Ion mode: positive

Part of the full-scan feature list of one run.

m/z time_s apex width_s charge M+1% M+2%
574.510 1015 1.1e2 7 - - -
392.291 1015 8.5e1 5 - - -
667.554 1015 7.8e1 9 - - -
541.441 1015 7.7e1 6 - - -
624.208 1015 6.4e1 8 - - -
621.603 1015 6.1e1 5 - - -
420.347 1015 3.3e1 4 - - -
563.510 1016 1.1e2 8 - - -
577.539 1016 8.9e1 4 - - -
644.608 1016 7.9e1 11 - - -
425.373 1016 7.1e1 8 - - -
832.241 1016 5.4e1 5 - - -
725.604 1016 4.9e1 11 - - -
713.596 1016 4.3e1 4 - - -
425.216 1016 4.3e1 4 - - -
423.351 1016 9.4e1 9 - - -
597.510 1016 8.2e1 6 - - -
489.414 1016 7.9e1 4 - - -
436.382 1016 7.7e1 7 - - -
666.669 1016 6.1e1 4 - - -
569.572 1016 6.1e1 5 - - -
510.500 1017 9.9e1 10 - - -
550.183 1017 8.9e1 4 1 55 -
497.393 1017 6.9e1 5 - - -
539.535 1017 6.8e1 5 - - -
669.551 1017 6.4e1 7 - - -
411.360 1017 6.1e1 6 - - -
462.404 1017 5.4e1 3 - - -
711.593 1017 5.3e1 10 - - -
557.096 1017 5.0e1 3 - - -
745.601 1017 4.3e1 3 - - -
679.459 1017 3.9e1 7 - - -
801.649 1017 3.4e1 6 - - -
585.490 1017 9.7e1 16 - - -
464.404 1017 7.4e1 5 - - -
490.429 1017 7.3e1 7 - - -
519.146 1017 6.1e1 5 - - -
747.569 1017 4.9e1 3 - - -
195.121 1017 3.3e1 4 - - -
560.505 1018 9.7e1 7 - - -
